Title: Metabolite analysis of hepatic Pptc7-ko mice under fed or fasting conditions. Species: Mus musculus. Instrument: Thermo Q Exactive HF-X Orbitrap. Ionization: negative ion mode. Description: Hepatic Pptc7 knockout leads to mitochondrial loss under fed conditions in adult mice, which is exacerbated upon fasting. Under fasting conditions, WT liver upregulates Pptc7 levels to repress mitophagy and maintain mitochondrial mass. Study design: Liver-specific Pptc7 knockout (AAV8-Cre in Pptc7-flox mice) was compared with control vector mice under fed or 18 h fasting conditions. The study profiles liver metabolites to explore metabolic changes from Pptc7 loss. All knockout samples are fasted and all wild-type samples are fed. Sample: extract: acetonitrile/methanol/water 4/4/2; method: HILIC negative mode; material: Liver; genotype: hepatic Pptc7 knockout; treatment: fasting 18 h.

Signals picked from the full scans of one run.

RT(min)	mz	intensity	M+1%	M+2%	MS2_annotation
0.49	388.1553	8.1e6	-	-
0.49	188.1107	7.8e6	-	-
0.49	499.3097	7.4e6	29	-
0.49	236.0958	7.1e6	-	-
0.49	374.7071	6.7e6	27	-
0.49	377.0695	8.4e7	18	3
0.49	333.9880	3.3e7	-	-	C11H12NO5S3-
0.49	350.2004	2.1e7	-	-
0.49	239.0592	1.5e7	-	-
0.49	410.2211	1.4e7	26	30
0.49	750.4069	1.2e7	37	-
0.49	275.1683	1.2e7	-	-
0.49	221.1541	1.1e7	-	-
0.49	223.0278	1.1e7	-	-
0.49	197.0964	1.1e7	-	-
0.49	665.2145	1.0e7	36	-
0.50	289.9619	4.9e8	10	13
0.50	187.0063	1.6e8	7	4
0.50	165.9781	1.4e8	7	8
0.50	172.9571	5.1e7	-	-
0.50	252.0366	2.4e7	9	11
0.50	653.3013	2.3e7	39	-
0.50	312.0764	1.4e7	-	-
0.50	154.9464	1.1e7	-	-
0.50	448.2733	1.1e7	26	-
0.50	232.9786	7.6e6	-	-
0.50	276.0697	6.7e6	-	-
0.50	242.0818	6.3e6	-	-
0.50	243.9774	6.0e6	-	-
0.51	434.2369	1.5e8	26	2
0.51	678.4845	4.6e7	-	-
0.51	676.4691	2.6e7	49	-
0.51	351.0540	1.6e7	16	-
0.51	385.2360	1.4e7	-	-
0.51	273.9671	1.0e7	-	-
0.51	308.1898	9.3e6	-	-
0.51	399.2204	8.8e6	-	-
0.51	107.0491	6.3e6	-	-
0.52	303.2326	4.9e8	21	2
0.52	299.2013	3.0e8	22	-
0.52	432.2209	1.5e8	27	-
0.52	388.2525	1.4e8	22	-
0.52	473.2175	8.9e7	30	5
0.52	280.1221	5.4e7	11	-
0.52	410.2367	4.2e7	26	-
0.52	309.2795	3.8e7	-	-
0.52	351.2206	3.6e7	20	-
0.52	408.2209	3.3e7	20	-
0.52	331.2638	3.2e7	-	-
0.52	390.2688	2.2e7	-	-
0.52	695.4525	1.9e7	-	-
0.52	267.1136	1.5e7	-	-
0.52	717.4365	9.7e6	-	-
0.52	239.1284	9.6e6	-	-
0.52	363.2516	8.4e6	-	-
0.52	436.2525	8.1e6	-	-
0.52	456.2025	7.4e6	35	-
0.52	412.2530	7.2e6	-	-
0.52	449.1733	6.8e6	-	-
0.53	327.2326	1.4e9	23	2	FA 22:6, C22H32O2 [M-H]-
0.53	281.2482	7.6e8	20	2
0.53	279.2326	7.6e8	19	-
0.53	301.2170	3.2e8	19	-
0.53	386.2368	2.4e8	22	-
0.53	283.2638	1.7e8	22	-
0.53	329.2483	1.1e8	24	-
0.53	356.1897	1.0e8	19	-
0.53	362.2368	9.9e7	22	-
0.53	384.2211	7.9e7	21	-
0.53	360.2210	7.2e7	17	-
0.53	382.2054	3.8e7	18	-
0.53	305.2483	3.5e7	17	-
0.53	208.1006	2.6e7	-	-
0.53	400.2158	1.6e7	-	-
0.53	318.0108	9.2e6	-	-
0.53	269.2485	8.6e6	20	-
0.53	380.1896	7.6e6	-	-
0.53	267.2328	7.4e6	-	-
0.53	315.2326	7.4e6	-	-
0.53	227.9999	6.8e6	-	-
0.53	654.4850	6.3e6	-	-
0.53	402.2318	6.2e6	-	-
0.54	273.9847	6.9e8	9	9	C9H8NO5S2-
0.54	255.2326	4.4e8	17	2
0.54	253.2169	1.2e8	16	-
0.54	332.1896	1.1e8	16	-
0.54	277.2170	9.7e7	17	-
0.54	330.1740	8.8e7	17	-
0.54	358.2054	7.8e7	21	-
0.54	354.1740	7.5e7	20	-
0.54	334.2054	3.1e7	19	-
0.54	251.2012	2.3e7	-	-
0.54	225.1854	2.1e7	14	-
0.54	227.2010	2.0e7	-	-
0.54	275.2012	1.9e7	-	-
0.54	513.2886	1.5e7	25	-
0.54	344.1895	9.0e6	-	-
0.54	398.2001	8.7e6	-	-
0.54	241.2168	7.9e6	-	-
0.54	193.0862	6.5e6	-	-
0.54	325.2169	6.4e6	-	-
0.55	172.9905	8.9e7	6	5	C6H6O4S [M-H]-
0.55	223.1697	2.0e7	-	-
0.55	249.1855	1.1e7	-	-
0.55	297.2430	9.7e6	-	-
0.55	197.1539	9.3e6	-	-
0.55	199.1696	8.4e6	-	-
0.55	352.1585	8.1e6	-	-
0.55	344.1531	7.7e6	-	-
0.56	112.9845	5.4e9	2	-
0.56	248.9600	2.1e8	4	-
0.56	226.9779	2.1e8	5	-
0.56	150.0009	8.6e7	8	5
0.56	68.9946	8.4e7	-	-
0.56	384.9348	3.4e7	-	-
0.56	154.9728	2.3e7	-	-
0.56	304.1583	2.0e7	-	-
0.56	520.9096	1.8e7	-	-
0.56	372.1845	1.3e7	-	-
0.56	197.9624	1.1e7	-	-
0.56	328.1583	1.0e7	-	-
0.56	264.9340	1.0e7	-	-
0.56	374.1825	7.5e6	-	-
0.56	306.1740	7.5e6	-	-
0.56	112.6898	6.0e6	-	-
0.56	405.2280	6.0e6	-	-
0.56	321.0434	6.4e7	14	-
0.56	736.5189	4.3e7	44	-
0.56	653.3013	1.5e7	32	-
0.56	202.0536	1.2e7	-	-
0.56	271.2277	8.5e6	-	-
0.56	492.2784	8.1e6	-	-
0.56	212.0050	7.4e6	-	-
0.56	200.9889	7.3e6	-	-
0.57	514.2835	1.7e9	29	-
0.57	498.2891	1.4e9	30	3
0.57	512.2681	1.3e9	29	-
0.57	885.5492	6.1e7	-	-
0.57	129.0546	2.2e7	-	-
0.57	771.5175	1.9e7	42	-
0.57	747.5185	1.9e7	-	-
0.57	817.5024	1.7e7	66	-
0.57	769.5025	1.4e7	-	-
0.57	887.5563	9.5e6	-	-
0.57	529.2833	9.3e6	-	-
0.57	865.5019	8.6e6	-	-
0.57	346.1687	7.3e6	-	-
0.57	820.5206	6.8e6	-	-
0.58	239.1648	7.4e6	-	-
0.58	241.1805	6.8e6	-	-
0.59	297.1340	2.7e7	-	-	C15H21O6-
0.59	407.2799	1.2e7	26	-	C24H39O5-
0.59	357.1551	9.0e6	18	-
0.59	200.1285	6.7e6	-	-
0.59	619.2888	6.4e6	31	8
0.60	596.2875	1.5e7	30	-
0.61	374.2444	2.0e7	-	-
0.61	119.0339	1.8e7	5	1
0.61	194.9879	1.3e7	-	-
0.61	488.2375	6.6e6	27	-
0.62	141.0159	1.0e8	4	1
0.63	197.9625	1.1e7	-	-
0.65	762.5077	2.2e7	51	-	PE 38:6, C43H74NO8P [M-H]-
0.65	766.5389	9.4e6	42	15
0.65	738.5076	7.5e6	55	-	PE 36:4, C41H74NO8P [M-H]-
0.65	788.5233	6.1e6	59	-
0.68	273.9847	8.9e7	8	8	C9H8NO5S2-
0.69	100.9325	6.4e6	-	-
0.70	112.9845	1.5e9	2	-
0.70	68.9946	2.2e7	-	-
0.71	130.9431	6.2e6	-	-
0.72	321.0435	2.3e7	16	4
0.72	212.0051	6.2e6	-	-
0.75	200.9890	7.2e6	-	-
0.77	156.9448	1.1e7	-	-
0.80	172.9571	3.5e7	-	-
0.81	154.9464	9.5e6	-	-
0.87	232.8588	3.1e7	2	13
0.90	229.0574	1.3e7	7	-	C7H9N4O5-
0.90	146.9074	7.1e6	-	-
0.95	244.8968	9.4e6	-	-
0.97	297.1341	6.9e7	16	2	C15H21O6-
0.97	357.1553	2.2e7	20	3	C17H25O8-
0.98	124.9904	1.8e7	2	5
1.00	114.9352	1.0e7	-	-
1.07	496.2737	2.8e7	28	-
1.07	114.9352	1.3e7	-	-
1.07	510.2527	7.7e6	-	-
1.09	134.0462	7.1e6	-	-
1.09	129.0547	3.2e7	7	1
1.11	153.9806	1.2e7	-	-
1.16	196.0278	9.4e6	6	5	C5H10NO5S-
1.17	111.0189	3.3e7	5	-
1.17	131.0703	6.4e6	-	-	C6H11O3-
1.20	123.9010	7.6e6	-	-
1.20	82.9530	2.8e7	-	-
1.20	84.9501	1.1e7	-	-
1.27	126.9040	7.1e6	-	-
1.27	116.9334	6.5e6	-	-
1.28	114.9352	1.4e7	-	-
1.31	110.9569	3.3e7	1	9
1.35	512.2684	1.1e8	-	-
1.36	110.9747	2.4e7	1	4
1.41	513.2716	3.2e7	-	-
1.41	194.0121	6.3e6	-	-	C5H8NO5S-
1.42	212.0016	1.6e8	8	5	C8H6NO4S-
1.50	114.9352	1.1e7	-	-
1.51	115.0390	8.2e6	6	-
1.54	498.2893	1.7e8	-	-
1.54	210.0071	1.9e7	6	-	C5H8NO6S-
1.54	500.2945	6.0e6	-	-
1.56	279.9951	1.4e7	8	9	C8H10NO6S2-
1.61	146.9650	8.9e7	-	-
1.62	244.8968	1.8e7	-	-
1.64	143.9904	1.0e7	2	-
1.66	499.2926	5.0e7	-	-
1.70	114.9352	1.1e7	-	-
1.73	140.9676	2.7e7	2	10	C2H5O3S2-
1.83	156.9625	8.2e7	2	9
1.84	106.9798	1.9e7	2	5
1.94	101.0233	2.7e7	-	-
1.94	131.0703	1.5e7	6	-	C6H11O3-
1.94	121.0284	9.2e6	9	-
1.97	514.2839	3.5e8	29	4
1.97	596.2875	7.0e6	26	-
2.09	94.9796	6.1e6	-	-
2.14	117.0547	1.0e8	6	1	C5H9O3-
2.14	405.2644	2.9e7	25	-
2.20	116.9275	2.0e7	-	-
2.21	361.2017	5.9e6	21	-
2.24	255.2326	3.1e7	16	2
2.24	73.0284	6.8e6	-	-
2.25	292.9456	2.5e7	-	-
2.25	233.9237	2.5e7	11	6
2.25	172.0971	2.0e7	8	-
2.25	283.2639	1.7e7	-	-
2.25	234.9212	1.6e7	-	-
2.25	99.0077	6.6e6	-	-
2.26	232.9242	1.6e8	-	-
2.26	310.9018	7.7e7	-	-
2.26	292.8913	7.0e7	-	-
2.26	370.8684	2.0e7	23	18
2.26	404.0332	1.5e7	17	-
2.26	311.9013	1.5e7	-	-
2.26	293.8908	1.5e7	6	-
2.26	312.8983	1.0e7	-	-
2.26	294.8878	9.3e6	-	-
2.26	407.2803	8.7e6	-	-
2.27	154.9464	1.5e7	-	-
2.28	172.9571	5.9e7	-	-
2.29	173.9566	6.2e6	-	-
2.34	434.8608	1.0e7	-	-
2.37	314.9275	1.2e7	-	-
2.37	232.9785	8.8e6	-	-
2.38	134.0462	9.3e7	-	-
2.39	374.8941	7.9e6	18	-
2.42	266.0892	1.3e7	11	-
2.42	516.2881	1.2e7	-	-
2.42	326.1103	4.1e7	12	-
2.42	195.0867	7.9e6	10	-
2.48	208.0643	7.8e6	9	-
2.51	329.0848	1.3e7	-	-
2.54	302.0659	9.3e6	11	34
2.67	117.0547	6.2e7	6	1	C5H9O3-
2.74	122.9747	2.6e7	-	-	C2H3O4S-
2.85	75.0077	9.7e6	-	-
2.86	103.0026	8.1e6	-	-
3.00	512.2684	1.7e8	29	-
3.06	254.9813	1.2e7	7	-	C6H7O9S-
3.21	135.0302	1.9e8	-	-	C5H3N4O-
3.22	92.0244	7.0e6	-	-
3.25	136.0335	1.1e7	-	-
3.26	379.1005	8.2e6	16	-
3.27	306.0577	3.2e7	9	2
3.35	243.0619	8.1e7	10	-
3.35	325.0650	7.1e6	11	-
3.35	303.0831	7.1e6	11	-
3.35	381.0061	6.7e6	18	5
3.47	87.0077	1.9e7	-	-
3.63	115.0390	7.1e6	-	-
3.67	140.9854	1.1e7	3	-
3.68	515.2875	4.5e7	14	4
3.73	140.9854	1.1e7	-	-
3.88	514.2842	1.5e8	-	-
4.09	151.0252	2.4e8	5	-	C5H3N4O2-
4.09	325.0413	9.6e6	11	-
4.32	172.0971	7.0e6	-	-
4.45	94.9797	7.9e6	-	-
4.60	103.0390	2.7e8	-	-	C4H7O3-
4.60	229.0689	1.2e7	9	-
4.64	104.0423	1.4e7	15	-
4.67	185.0424	1.1e7	-	-	C6H10NaO5-
4.67	188.0169	1.0e7	-	-
4.85	80.9158	8.8e7	-	-
4.85	78.9178	7.7e7	-	-
4.85	270.9457	1.2e7	7	100
4.85	295.0667	7.3e6	12	-
4.98	173.0083	8.7e6	7	-
5.28	167.0203	9.1e6	-	-
5.29	223.0818	1.6e7	-	-	C8H15O7-
5.35	166.0171	2.1e8	-	-
5.35	168.0128	9.7e6	-	-
6.17	596.2874	6.0e6	-	-
6.25	514.2841	1.6e8	30	4
6.25	788.5237	8.2e6	50	-
6.25	790.5387	7.6e6	-	-	PE 40:6, C45H78NO8P [M-H]-
6.41	764.5213	1.1e7	43	-
6.46	766.5391	1.7e7	48	15
6.52	762.5080	3.8e7	47	-	PE 38:6, C43H74NO8P [M-H]-
6.56	738.5079	1.4e7	50	-	PE 36:4, C41H74NO8P [M-H]-
6.68	370.8683	6.3e6	-	-
6.70	740.5234	1.2e7	45	-	PE 36:3, C41H76NO8P [M-H]-
6.78	742.5389	8.5e6	45	15
6.79	714.5079	1.7e7	41	15	PE 34:2, C39H74NO8P [M-H]-
6.85	178.0171	6.2e6	-	-	C5H8NO4S-
6.92	155.0008	7.0e7	2	-
6.92	254.0150	4.5e7	7	2
6.93	146.9650	6.8e7	0	1
6.95	154.9465	1.5e7	-	-
6.95	232.9785	9.4e6	-	-
6.95	173.9566	6.6e6	14	-
6.97	172.9571	6.0e7	-	-
7.02	885.5501	9.9e7	50	16
7.02	883.5340	6.7e6	51	-	PI 38:5, C47H81O13P [M-H]-
7.04	864.5759	2.5e7	53	27
7.04	868.6065	8.2e6	50	17	C48H87NO10P-
7.05	840.5760	2.3e7	51	-
7.06	857.5184	7.1e6	54	-
7.08	844.6064	1.3e7	44	15	C46H87NO10P-
7.08	842.5896	1.3e7	45	-
7.08	814.5605	7.0e6	48	-
7.09	816.5766	7.2e7	48	27	C42H80NO8P [M+CH3COO]-
7.09	742.5392	1.1e7	47	25
7.16	232.9242	2.3e7	-	-
7.16	267.0732	5.6e7	10	1
7.16	349.0762	6.0e6	14	-
7.21	143.9905	1.0e7	-	-
7.29	223.0194	7.2e6	7	2
7.31	217.0025	2.6e7	7	-	C4H9O8S-
7.31	201.0248	1.2e7	12	2
7.32	235.9732	1.9e7	6	1
7.32	156.9899	8.8e6	6	7
7.35	864.5759	1.7e7	54	30
7.36	152.0013	1.6e7	3	4	C3H6NO4S-
7.38	840.5760	1.4e7	49	-
7.40	842.5897	6.7e6	42	-
7.42	124.9904	4.2e7	2	5
7.42	816.5762	2.4e7	48	25	C42H80NO8P [M+CH3COO]-
7.42	144.0656	6.9e6	6	-	C6H10NO3-
7.48	141.0160	1.5e8	5	1
7.48	253.0310	6.4e6	7	-
7.51	123.9010	6.9e6	-	-
7.52	146.9650	8.8e7	-	-
7.52	236.0043	1.9e7	6	-
7.67	103.0390	4.4e8	4	1	C4H7O3-
7.67	185.0423	3.4e7	7	1
7.67	229.0689	2.0e7	9	1	C8H14NaO6-
7.67	188.0169	1.3e7	4	2
7.75	281.2483	2.0e7	18	-
7.77	254.0150	2.1e7	7	-
7.77	279.2326	2.0e7	19	-
7.77	173.0083	7.7e6	-	-	C6H5O6-
7.77	88.9689	1.1e7	-	-
7.78	174.0012	1.6e7	4	-
7.79	253.2169	1.1e7	19	-
7.80	89.0234	1.0e9	3	1
7.80	221.0117	5.4e7	5	4
7.80	201.0374	3.2e7	7	1
7.80	171.0266	2.9e7	-	-
7.80	187.0412	7.4e6	8	-
7.83	225.1854	8.2e6	15	-
7.84	88.9690	7.6e6	-	-
7.85	227.2011	1.5e7	15	-
7.89	157.0358	2.6e7	4	-
7.91	554.3461	1.8e7	30	5
7.91	480.3092	6.2e6	26	6
7.96	163.8394	3.0e7	-	-
7.96	165.8365	2.9e7	-	-
7.96	255.8218	2.3e7	-	-
7.96	190.8585	1.8e7	-	-
7.96	192.8556	1.1e7	-	-
7.96	167.8331	7.7e6	12	-
7.96	226.9959	6.3e7	6	30
7.96	257.8188	2.1e7	-	-
7.96	208.9852	1.9e7	7	32
7.96	259.8159	6.8e6	-	-
7.97	209.9484	3.0e8	12	14
7.97	197.8073	2.2e7	2	47
7.97	195.8102	1.7e7	-	-
7.98	182.9293	1.2e8	12	44
7.98	155.9102	2.9e7	-	-
7.98	134.8937	2.7e7	-	-
7.98	157.9074	2.2e7	-	-
7.98	136.8907	8.3e6	-	-
7.99	160.8412	3.1e7	2	91
7.99	164.8353	8.3e6	-	-
8.05	128.0343	2.7e7	6	1
8.05	92.9270	1.8e7	-	-
8.05	94.9240	1.2e7	-	-
8.05	156.9113	9.1e6	3	57
